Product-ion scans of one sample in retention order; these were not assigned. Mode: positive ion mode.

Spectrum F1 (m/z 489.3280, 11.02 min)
287.1697 : 10
345.2119 : 45
346.2124 : 7
489.3289 : 100

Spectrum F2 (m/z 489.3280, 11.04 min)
287.1685 : 8
303.1666 : 4
345.2110 : 43
346.2159 : 5
489.3296 : 100

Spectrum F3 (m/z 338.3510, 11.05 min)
69.0729 : 66
79.0574 : 43
81.0734 : 47
83.0879 : 100
93.0732 : 49
95.0903 : 69
96.0907 : 31
97.0693 : 30
97.1051 : 59
107.0897 : 34
109.1072 : 40
111.0838 : 31
149.1377 : 39
248.9948 : 30

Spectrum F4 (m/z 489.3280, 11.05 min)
91.0590 : 2
287.1688 : 11
288.1677 : 2
303.1623 : 2
345.2110 : 42
346.2134 : 5
489.3306 : 100

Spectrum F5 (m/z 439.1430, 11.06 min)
57.0723 : 6
59.9937 : 6
98.1018 : 9
116.0567 : 100
117.0611 : 7
140.1481 : 23
162.0394 : 5
172.1208 : 41
204.0937 : 35
224.9757 : 6
234.0460 : 6
267.0250 : 13
269.0161 : 7
285.0356 : 6

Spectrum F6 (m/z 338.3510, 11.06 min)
79.0577 : 62
83.0880 : 95
93.0737 : 66
95.0900 : 78
97.0691 : 60
97.1043 : 65
100.0796 : 36
107.0913 : 49
111.0852 : 47
121.1056 : 48
248.9970 : 100
265.0278 : 57
266.0254 : 49
281.0572 : 65

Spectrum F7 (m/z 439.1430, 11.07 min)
59.9935 : 7
116.0567 : 100
117.0598 : 4
140.1478 : 22
162.0427 : 6
172.1201 : 37
204.0937 : 31
234.0471 : 4
266.0132 : 4
267.0233 : 8
269.0215 : 5
285.0381 : 6

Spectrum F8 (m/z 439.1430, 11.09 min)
59.9941 : 6
98.1010 : 5
116.0568 : 100
117.0591 : 5
140.1478 : 24
162.0375 : 5
172.1202 : 38
204.0928 : 30
234.0441 : 5
267.0225 : 9
285.0323 : 6

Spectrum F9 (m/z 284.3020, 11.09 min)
67.0558 : 21
69.0739 : 21
71.0901 : 14
79.0582 : 26
81.0739 : 31
83.0872 : 25
88.0795 : 100
93.0718 : 26
95.0894 : 21
97.1055 : 18
102.0944 : 65
107.0876 : 25
109.1040 : 18
284.3021 : 70

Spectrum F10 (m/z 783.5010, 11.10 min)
267.1996 : 17
315.1129 : 69
316.1140 : 6
333.1234 : 10
413.2637 : 6
491.3800 : 100
492.3872 : 22
559.3216 : 13
637.4427 : 31
638.4474 : 8
783.4987 : 76

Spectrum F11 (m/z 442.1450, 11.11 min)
59.9935 : 6
84.0839 : 4
116.0560 : 100
117.0599 : 10
118.0533 : 12
140.1481 : 21
141.1535 : 4
172.1213 : 38
173.1253 : 8
204.0925 : 23
205.0952 : 8
206.0931 : 4
269.0197 : 14
287.0375 : 9

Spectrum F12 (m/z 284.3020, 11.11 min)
69.0723 : 38
79.0576 : 27
81.0730 : 41
83.0896 : 38
88.0798 : 96
91.0570 : 38
93.0729 : 52
95.0900 : 31
96.0885 : 16
97.1090 : 18
102.0942 : 57
114.0933 : 24
116.1112 : 32
284.3013 : 100

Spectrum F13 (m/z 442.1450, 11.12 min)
59.9950 : 7
84.0842 : 10
98.1001 : 6
116.0569 : 100
117.0578 : 10
118.0526 : 8
140.1478 : 28
164.0328 : 8
172.1205 : 31
173.1246 : 6
204.0928 : 24
205.0944 : 6
269.0185 : 10
287.0309 : 10

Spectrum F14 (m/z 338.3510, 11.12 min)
69.0738 : 47
79.0584 : 54
81.0722 : 61
83.0887 : 100
93.0744 : 76
95.0888 : 90
97.0682 : 45
97.1066 : 81
100.0789 : 51
107.0906 : 54
121.1048 : 46
248.9973 : 64
249.9938 : 41
265.0251 : 67

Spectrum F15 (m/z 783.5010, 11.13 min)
169.0539 : 8
265.1833 : 16
267.2009 : 7
315.1131 : 93
316.1162 : 8
333.1261 : 11
411.2484 : 4
491.3798 : 100
492.3852 : 28
557.3088 : 11
559.3189 : 10
637.4395 : 30
638.4434 : 11
783.5001 : 79

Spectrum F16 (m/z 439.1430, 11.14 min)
98.0993 : 5
116.0570 : 100
140.1477 : 21
162.0396 : 5
172.1208 : 35
173.1209 : 4
204.0928 : 25
267.0235 : 6
285.0310 : 5

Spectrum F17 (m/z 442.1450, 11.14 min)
59.9933 : 9
116.0562 : 100
117.0637 : 10
118.0524 : 15
140.1482 : 26
164.0375 : 12
170.1015 : 7
172.1198 : 24
204.0944 : 23
206.0895 : 7
236.0394 : 9
239.9775 : 8
269.0226 : 17
287.0294 : 7

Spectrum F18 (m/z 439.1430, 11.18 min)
57.0719 : 14
59.9927 : 9
84.0853 : 9
89.0638 : 15
98.0983 : 6
116.0567 : 100
117.0596 : 8
140.1489 : 33
172.1200 : 67
204.0944 : 36
205.0947 : 6
234.0450 : 7
237.9748 : 7
267.0273 : 18

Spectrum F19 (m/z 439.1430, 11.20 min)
59.9930 : 8
88.0791 : 6
89.0752 : 9
116.0562 : 100
140.1473 : 22
141.1552 : 12
162.0305 : 7
162.0404 : 11
170.1069 : 9
170.1472 : 6
172.1220 : 23
204.0935 : 33
224.9587 : 8
287.0276 : 9

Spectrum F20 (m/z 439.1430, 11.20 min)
100.1174 : 9
116.0576 : 100
133.9132 : 10
139.8193 : 10
140.1493 : 58
172.1186 : 26
173.1248 : 9
202.0807 : 11
204.0894 : 26
205.1009 : 9
234.0415 : 11
267.0228 : 20
285.0372 : 21
287.0295 : 10

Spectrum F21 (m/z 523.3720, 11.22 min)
108.0829 : 6
111.0423 : 13
116.0535 : 4
162.0980 : 5
179.9748 : 8
187.1774 : 4
195.0602 : 8
206.1224 : 5
211.1018 : 12
223.0575 : 19
237.1165 : 6
299.1814 : 5
326.9777 : 8
523.3692 : 100

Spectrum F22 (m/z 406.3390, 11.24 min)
94.0522 : 12
107.0640 : 12
109.0768 : 17
109.0853 : 7
120.0839 : 13
121.0811 : 24
133.0803 : 100
137.0730 : 8
147.0644 : 7
151.0899 : 97
152.0980 : 19
169.1002 : 16
360.3296 : 10
361.3573 : 9

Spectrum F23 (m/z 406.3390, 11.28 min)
73.0519 : 9
107.0669 : 9
109.0815 : 16
120.0801 : 6
121.0789 : 20
133.0806 : 80
147.0720 : 32
149.0474 : 28
151.0911 : 100
169.1002 : 11
191.7939 : 8
248.9945 : 9
265.0222 : 7
281.0587 : 10

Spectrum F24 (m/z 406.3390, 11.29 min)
107.0645 : 19
109.0803 : 34
121.0826 : 16
122.0869 : 11
131.0400 : 11
133.0825 : 67
134.0872 : 12
147.0688 : 72
149.0498 : 29
151.0915 : 100
152.0976 : 11
265.0269 : 21
281.0647 : 26
360.3279 : 24

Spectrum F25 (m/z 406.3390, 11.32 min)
85.0427 : 16
108.0750 : 9
109.0814 : 11
121.0632 : 11
122.0875 : 30
123.0967 : 15
133.0807 : 75
134.0809 : 9
147.0712 : 35
151.0917 : 100
152.0970 : 14
265.0313 : 27
281.0517 : 30
360.3350 : 14

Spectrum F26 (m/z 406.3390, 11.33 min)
81.0741 : 6
83.0863 : 6
108.0746 : 7
109.0790 : 27
121.0827 : 21
122.0844 : 9
123.0969 : 13
133.0810 : 81
147.0694 : 7
151.0913 : 100
161.1369 : 5
169.0988 : 12
184.0836 : 5
360.3275 : 12

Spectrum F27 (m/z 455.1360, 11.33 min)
116.0574 : 100
128.1479 : 35
129.1515 : 8
156.1446 : 8
170.1075 : 8
172.1225 : 88
173.1227 : 11
177.9806 : 8
190.0700 : 7
204.0934 : 34
285.0299 : 7
287.0315 : 12
351.1078 : 10
352.1139 : 10

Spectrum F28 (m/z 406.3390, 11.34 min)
107.0643 : 9
108.0747 : 7
109.0816 : 21
118.0605 : 9
121.0813 : 10
123.0956 : 6
133.0797 : 67
149.0488 : 6
151.0916 : 100
169.0998 : 9
269.1474 : 7
281.0579 : 4
360.3350 : 5

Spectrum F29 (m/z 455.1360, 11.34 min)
57.0737 : 9
59.9934 : 6
116.0557 : 99
128.1471 : 27
156.1420 : 12
172.1213 : 100
177.9792 : 7
204.0934 : 47
266.0141 : 31
267.0233 : 30
268.0126 : 8
351.1093 : 7
352.1213 : 12
440.2944 : 12

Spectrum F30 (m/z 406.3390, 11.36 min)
81.0751 : 5
86.1002 : 5
107.0681 : 11
108.0715 : 21
109.0808 : 32
118.0595 : 6
121.0872 : 5
123.0961 : 14
133.0789 : 95
151.0917 : 100
169.1044 : 21
211.0848 : 5
213.1749 : 5
360.3304 : 8

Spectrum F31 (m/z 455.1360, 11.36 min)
95.0870 : 9
100.0800 : 15
116.0575 : 76
128.1474 : 18
147.1243 : 9
172.1211 : 100
177.9719 : 16
204.0902 : 42
225.9736 : 9
232.1771 : 14
266.0172 : 14
285.0381 : 11
292.7202 : 8
353.0987 : 18

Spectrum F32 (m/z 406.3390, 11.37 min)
85.1070 : 5
95.0887 : 7
106.0715 : 4
109.0791 : 28
121.0829 : 7
122.0875 : 5
123.0585 : 4
123.0987 : 6
133.0807 : 84
151.0907 : 100
152.0937 : 11
169.1063 : 13
238.0183 : 8
285.1355 : 7

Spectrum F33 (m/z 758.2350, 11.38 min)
147.0699 : 32
149.0496 : 20
207.0386 : 13
221.0902 : 26
267.0070 : 11
281.0582 : 100
282.0591 : 18
283.0564 : 7
324.9938 : 7
326.9745 : 24
341.0262 : 48
342.0257 : 12
355.0781 : 8
415.0492 : 8

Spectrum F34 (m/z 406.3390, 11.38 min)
85.0953 : 7
109.0804 : 21
109.1076 : 7
121.0743 : 5
121.0869 : 12
122.0867 : 11
123.0949 : 18
133.0801 : 100
144.1118 : 7
151.0914 : 90
152.0953 : 6
265.0231 : 5
286.0641 : 19
360.3332 : 7

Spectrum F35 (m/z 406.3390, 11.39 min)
91.0576 : 10
109.0799 : 31
121.0824 : 14
123.0572 : 10
123.0972 : 12
124.0869 : 7
133.0800 : 84
134.0664 : 10
134.0815 : 7
151.0913 : 100
152.0979 : 8
169.1037 : 12
335.3387 : 14
390.3434 : 7

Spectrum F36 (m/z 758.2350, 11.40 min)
73.0503 : 7
147.0702 : 32
149.0495 : 19
207.0385 : 14
221.0911 : 26
267.0061 : 10
281.0585 : 100
282.0591 : 20
283.0568 : 8
326.9752 : 21
341.0258 : 50
342.0267 : 10
355.0807 : 7
415.0453 : 8

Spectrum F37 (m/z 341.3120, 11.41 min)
67.0592 : 19
74.0623 : 11
77.0388 : 9
79.0586 : 22
81.0739 : 43
83.0843 : 27
85.1038 : 35
86.1042 : 12
93.0766 : 12
95.0894 : 100
96.0909 : 26
109.1037 : 36
248.7788 : 13
249.9902 : 9

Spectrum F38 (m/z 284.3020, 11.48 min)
71.0885 : 1
72.0479 : 7
85.1051 : 1
95.0884 : 1
100.0787 : 4
102.0952 : 7
106.0887 : 1
114.0931 : 1
116.1104 : 13
117.1147 : 1
128.1122 : 1
130.1265 : 5
144.1422 : 2
284.3019 : 100

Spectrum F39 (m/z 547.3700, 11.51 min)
345.2107 : 13
346.2130 : 3
361.2066 : 3
403.2540 : 40
404.2561 : 8
547.3705 : 100

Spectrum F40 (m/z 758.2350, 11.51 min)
73.0500 : 5
147.0700 : 32
149.0492 : 20
207.0377 : 15
221.0903 : 27
267.0066 : 11
281.0580 : 100
282.0585 : 20
283.0562 : 7
326.9741 : 22
341.0258 : 50
342.0261 : 9
355.0772 : 7
415.0453 : 7

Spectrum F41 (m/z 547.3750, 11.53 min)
303.1607 : 2
345.2117 : 14
346.2162 : 3
361.2034 : 5
403.2533 : 43
404.2569 : 9
547.3710 : 100

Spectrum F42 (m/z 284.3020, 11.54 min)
72.0475 : 7
88.0798 : 7
100.0808 : 4
102.0958 : 8
106.0884 : 2
116.1099 : 11
117.1123 : 2
130.1247 : 2
130.1380 : 2
138.9539 : 3
156.9723 : 3
158.1608 : 3
174.9743 : 2
284.3020 : 100

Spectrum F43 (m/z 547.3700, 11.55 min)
345.2113 : 13
346.2129 : 2
361.2072 : 4
403.2536 : 39
404.2576 : 8
547.3715 : 100

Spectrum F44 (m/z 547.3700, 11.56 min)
345.2112 : 14
346.2158 : 2
361.2041 : 4
403.2541 : 43
404.2588 : 8
547.3710 : 100

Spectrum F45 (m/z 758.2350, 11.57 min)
73.0502 : 6
147.0701 : 34
149.0496 : 20
207.0377 : 15
221.0902 : 29
267.0059 : 11
281.0581 : 100
282.0586 : 18
283.0562 : 7
326.9738 : 23
341.0259 : 50
342.0252 : 11
355.0759 : 8
415.0448 : 8

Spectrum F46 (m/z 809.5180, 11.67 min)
69.0485 : 9
169.0543 : 5
293.2161 : 17
294.2221 : 4
315.1123 : 71
333.1183 : 7
439.2735 : 8
517.3973 : 100
518.4031 : 23
585.3403 : 18
586.3361 : 4
663.4554 : 32
664.4609 : 13
809.5190 : 85

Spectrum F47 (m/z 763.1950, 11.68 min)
147.0702 : 3
148.0715 : 2
149.0517 : 4
207.0379 : 3
221.0889 : 2
223.0878 : 2
281.0589 : 4
282.0593 : 3
283.0540 : 6
284.0569 : 3
328.9740 : 2
343.0202 : 2
344.0274 : 2
763.1923 : 100

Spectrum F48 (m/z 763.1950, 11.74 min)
147.0698 : 5
148.0704 : 2
149.0491 : 2
149.0685 : 2
207.0373 : 2
221.0870 : 2
281.0576 : 5
282.0564 : 4
283.0559 : 6
284.0550 : 3
328.9705 : 3
343.0209 : 4
345.0193 : 3
763.1906 : 100

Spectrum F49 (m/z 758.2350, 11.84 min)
73.0503 : 8
147.0698 : 37
149.0498 : 24
207.0379 : 17
221.0903 : 32
267.0059 : 13
281.0577 : 100
282.0582 : 23
283.0544 : 9
326.9738 : 28
341.0254 : 53
342.0260 : 14
355.0768 : 8
415.0451 : 11

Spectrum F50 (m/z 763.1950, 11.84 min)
147.0700 : 4
149.0474 : 2
209.0348 : 2
223.0886 : 2
281.0581 : 4
282.0561 : 3
283.0560 : 6
284.0586 : 2
328.9697 : 2
341.0249 : 2
343.0242 : 3
344.0215 : 2
345.0209 : 2
763.1906 : 100

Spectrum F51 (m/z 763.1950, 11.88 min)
147.0715 : 3
149.0487 : 2
149.0693 : 1
207.0357 : 1
222.0896 : 1
223.0873 : 1
281.0578 : 4
282.0584 : 3
283.0564 : 7
284.0558 : 3
285.0489 : 2
328.9703 : 2
343.0226 : 3
763.1910 : 100

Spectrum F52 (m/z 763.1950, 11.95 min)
147.0707 : 3
149.0495 : 1
149.0679 : 1
221.0891 : 2
223.0911 : 2
281.0580 : 4
282.0579 : 3
283.0566 : 5
284.0576 : 2
328.9751 : 2
341.0285 : 1
343.0241 : 3
344.0252 : 2
763.1920 : 100

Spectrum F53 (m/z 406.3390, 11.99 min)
81.0736 : 11
95.0908 : 16
107.0937 : 5
108.0477 : 100
109.0517 : 40
121.0652 : 6
131.0852 : 6
135.8430 : 12
145.1048 : 4
147.1200 : 7
149.1052 : 4
151.0913 : 7
187.1519 : 5
210.1384 : 4

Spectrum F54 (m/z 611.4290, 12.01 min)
169.0519 : 11
187.0631 : 12
239.1686 : 39
267.1996 : 42
268.2017 : 4
385.2274 : 28
386.2325 : 6
413.2574 : 26
414.2604 : 6
465.3650 : 100
466.3689 : 25
611.4258 : 82

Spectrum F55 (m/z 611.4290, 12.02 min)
169.0518 : 9
187.0639 : 8
239.1671 : 43
267.2003 : 28
268.2033 : 5
385.2238 : 27
386.2196 : 4
413.2625 : 20
414.2647 : 5
465.3650 : 100
466.3691 : 16
611.4236 : 71

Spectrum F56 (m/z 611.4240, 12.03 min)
169.0517 : 11
187.0633 : 13
239.1687 : 61
240.1713 : 7
267.1997 : 37
268.1996 : 4
385.2288 : 26
413.2608 : 22
414.2485 : 5
414.2725 : 5
465.3648 : 100
466.3693 : 15
611.4255 : 84

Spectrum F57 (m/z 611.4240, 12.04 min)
169.0535 : 6
187.0628 : 13
239.1687 : 65
240.1718 : 6
267.2020 : 31
385.2264 : 34
413.2607 : 17
465.3645 : 100
466.3417 : 4
466.3693 : 26
611.4258 : 92

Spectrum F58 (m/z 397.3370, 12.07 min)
107.0915 : 7
115.0619 : 6
117.0594 : 7
118.0670 : 6
121.0795 : 10
130.0707 : 14
132.0853 : 8
142.0691 : 16
143.0769 : 60
144.0790 : 14
158.0645 : 4
159.0735 : 14
160.0792 : 23
397.3351 : 100

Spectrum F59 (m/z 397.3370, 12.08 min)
81.0722 : 4
115.0573 : 9
121.0806 : 7
130.0676 : 8
132.0877 : 15
142.0676 : 32
143.0772 : 100
144.0813 : 14
158.0674 : 5
159.0720 : 13
160.0808 : 40
161.0845 : 6
397.3362 : 64

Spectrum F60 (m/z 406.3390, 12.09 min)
95.0902 : 7
108.0479 : 35
109.0497 : 9
110.0528 : 7
122.0874 : 65
123.0969 : 20
127.0653 : 5
133.0798 : 4
137.0721 : 5
151.0914 : 100
152.0901 : 6
169.0994 : 5
196.0749 : 6
360.3338 : 5

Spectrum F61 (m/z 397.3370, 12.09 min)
95.0908 : 6
115.0586 : 11
118.0692 : 5
121.0797 : 11
130.0701 : 6
132.0838 : 12
142.0689 : 25
143.0773 : 100
144.0804 : 21
158.0676 : 7
159.0743 : 12
160.0799 : 35
397.3385 : 37

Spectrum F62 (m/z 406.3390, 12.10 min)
82.0381 : 5
85.0801 : 5
107.0491 : 10
108.0476 : 15
109.0479 : 6
109.0800 : 6
122.0883 : 39
123.0968 : 16
133.0804 : 11
133.0973 : 5
148.1150 : 4
151.0909 : 100
173.1437 : 4
250.0235 : 4

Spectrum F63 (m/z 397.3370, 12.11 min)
95.0890 : 6
115.0574 : 6
117.0609 : 5
121.0795 : 11
130.0670 : 11
132.0842 : 9
142.0683 : 25
143.0772 : 100
144.0796 : 19
158.0623 : 6
159.0715 : 16
160.0793 : 45
161.0838 : 10
397.3311 : 33

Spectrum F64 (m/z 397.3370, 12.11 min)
73.0500 : 5
95.0900 : 6
115.0590 : 8
121.0787 : 7
130.0690 : 5
132.0847 : 13
142.0694 : 21
143.0775 : 100
144.0806 : 14
158.0627 : 6
159.0731 : 7
160.0805 : 28
161.0847 : 4
397.3402 : 16

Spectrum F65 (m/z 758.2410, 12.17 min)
73.0501 : 6
147.0701 : 32
149.0499 : 21
207.0382 : 12
221.0906 : 28
267.0058 : 11
281.0583 : 100
282.0587 : 19
283.0561 : 6
326.9740 : 23
341.0266 : 46
342.0267 : 10
355.0788 : 7
415.0473 : 8

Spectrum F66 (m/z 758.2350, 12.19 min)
73.0502 : 8
147.0700 : 33
149.0500 : 20
207.0387 : 14
221.0905 : 28
267.0068 : 12
281.0586 : 100
282.0589 : 19
283.0563 : 7
326.9742 : 24
341.0262 : 51
342.0275 : 10
355.0777 : 8
415.0473 : 8

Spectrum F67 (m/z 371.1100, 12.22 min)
73.0498 : 65
133.0175 : 9
149.0491 : 9
207.0398 : 10
222.9444 : 8
248.9956 : 21
250.9748 : 100
251.9751 : 17
252.9585 : 39
265.0266 : 24
267.0063 : 100
268.0046 : 19
268.9888 : 38
281.0552 : 19

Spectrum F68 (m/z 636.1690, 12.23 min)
635.1620 : 100
636.1628 : 57

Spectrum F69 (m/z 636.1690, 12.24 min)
136.0603 : 1
254.2848 : 1
636.1623 : 100

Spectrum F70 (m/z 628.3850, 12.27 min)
134.0638 : 26
136.0433 : 57
248.1700 : 5
267.0034 : 4
404.1325 : 100
405.1349 : 19
516.2592 : 61
517.2631 : 16
628.3863 : 49

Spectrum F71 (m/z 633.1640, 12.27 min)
607.4797 : 1
633.1620 : 100

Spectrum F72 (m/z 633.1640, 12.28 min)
115.1436 : 1
211.0188 : 1
244.2700 : 1
262.0817 : 1
334.1183 : 1
385.1875 : 1
483.0815 : 1
631.4077 : 1
633.1637 : 100

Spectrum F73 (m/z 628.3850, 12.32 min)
134.0642 : 27
136.0434 : 52
248.1691 : 5
404.1320 : 100
405.1353 : 19
516.2593 : 59
517.2623 : 18
628.3865 : 47

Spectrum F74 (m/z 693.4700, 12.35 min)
97.1045 : 4
125.0998 : 8
171.1062 : 6
211.0997 : 26
212.1009 : 3
227.1340 : 14
249.1140 : 3
437.2230 : 20
438.2224 : 2
483.3809 : 5
505.3597 : 49
506.3636 : 11
507.3690 : 3
693.4690 : 100

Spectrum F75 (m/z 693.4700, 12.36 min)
97.1055 : 5
125.1008 : 8
171.1055 : 9
211.1000 : 24
212.1013 : 3
227.1329 : 12
228.1391 : 2
437.2220 : 23
438.2223 : 3
483.3774 : 4
505.3608 : 43
506.3640 : 10
523.3660 : 2
693.4689 : 100

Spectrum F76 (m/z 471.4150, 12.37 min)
69.0730 : 29
79.0575 : 27
81.0731 : 41
83.0890 : 48
93.0733 : 74
95.0893 : 75
97.0685 : 35
97.1044 : 69
107.0892 : 78
109.1043 : 57
121.1051 : 82
135.1214 : 100
149.1376 : 36
191.1847 : 62

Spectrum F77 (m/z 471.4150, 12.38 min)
69.0730 : 26
79.0583 : 23
81.0734 : 51
83.0886 : 45
93.0734 : 76
95.0888 : 73
97.0687 : 29
97.1051 : 56
107.0897 : 65
109.1051 : 58
121.1052 : 84
135.1212 : 100
149.1366 : 47
191.1852 : 61

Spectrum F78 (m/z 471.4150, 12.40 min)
79.0579 : 31
81.0736 : 41
83.0890 : 43
93.0736 : 74
95.0893 : 68
97.0677 : 33
97.1051 : 57
107.0890 : 76
109.1046 : 49
111.1195 : 31
121.1051 : 100
135.1212 : 93
149.1373 : 44
191.1842 : 56

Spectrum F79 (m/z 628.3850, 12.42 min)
134.0640 : 28
136.0435 : 56
404.1324 : 100
405.1353 : 19
516.2604 : 60
517.2630 : 14
628.3876 : 44

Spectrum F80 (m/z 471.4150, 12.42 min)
69.0731 : 29
81.0733 : 39
83.0891 : 48
93.0735 : 74
95.0888 : 80
97.0686 : 42
97.1049 : 53
107.0896 : 62
109.1051 : 56
121.1054 : 78
135.1213 : 100
139.1161 : 24
149.1370 : 30
191.1846 : 68

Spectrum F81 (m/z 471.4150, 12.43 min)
69.0727 : 36
81.0735 : 46
83.0887 : 51
93.0735 : 78
95.0886 : 86
97.0680 : 44
97.1047 : 64
107.0896 : 77
109.1052 : 65
121.1056 : 93
135.1212 : 100
139.1158 : 30
149.1367 : 36
191.1849 : 64

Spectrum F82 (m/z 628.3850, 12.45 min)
134.0642 : 30
136.0435 : 59
248.1709 : 4
404.1327 : 100
405.1354 : 22
516.2602 : 58
517.2621 : 18
628.3868 : 46

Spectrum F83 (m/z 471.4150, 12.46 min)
69.0731 : 27
79.0572 : 24
81.0733 : 27
83.0896 : 45
93.0737 : 62
95.0891 : 57
97.0675 : 32
97.1039 : 46
107.0890 : 58
109.1055 : 39
121.1055 : 83
135.1210 : 100
149.1363 : 28
191.1841 : 47

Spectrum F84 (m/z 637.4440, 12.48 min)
169.0555 : 7
187.0625 : 11
265.1844 : 96
266.1860 : 8
267.2027 : 23
411.2449 : 43
412.2568 : 9
413.2576 : 15
491.3805 : 94
492.3810 : 24
493.3874 : 7
637.4408 : 100

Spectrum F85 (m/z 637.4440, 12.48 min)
89.0631 : 4
169.0525 : 15
187.0631 : 9
265.1857 : 83
266.1925 : 16
267.1989 : 26
282.2768 : 6
411.2444 : 50
412.2413 : 9
413.2587 : 21
491.3815 : 92
492.3819 : 25
493.3927 : 8
637.4394 : 100

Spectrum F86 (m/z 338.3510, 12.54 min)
88.0787 : 12
102.0952 : 10
256.2701 : 100
257.2731 : 13

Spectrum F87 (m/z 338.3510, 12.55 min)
88.0783 : 12
102.0951 : 8
256.2696 : 100
257.2725 : 14

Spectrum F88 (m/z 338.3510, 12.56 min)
83.0893 : 5
88.0785 : 16
102.0956 : 9
256.2699 : 100
257.2731 : 15

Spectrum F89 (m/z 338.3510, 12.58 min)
83.0892 : 4
88.0796 : 10
102.0950 : 7
256.2702 : 100
257.2744 : 15

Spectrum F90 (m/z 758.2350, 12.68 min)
73.0504 : 7
147.0701 : 37
149.0502 : 21
207.0385 : 18
221.0908 : 32
267.0061 : 12
281.0584 : 100
282.0591 : 21
283.0563 : 8
326.9751 : 26
341.0261 : 52
342.0262 : 12
355.0767 : 9
415.0464 : 10

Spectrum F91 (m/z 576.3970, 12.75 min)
149.0447 : 1
226.1806 : 1
576.3948 : 100

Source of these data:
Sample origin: Burkholderia glumae
MS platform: Xevo G2 Q-Tof
Preparation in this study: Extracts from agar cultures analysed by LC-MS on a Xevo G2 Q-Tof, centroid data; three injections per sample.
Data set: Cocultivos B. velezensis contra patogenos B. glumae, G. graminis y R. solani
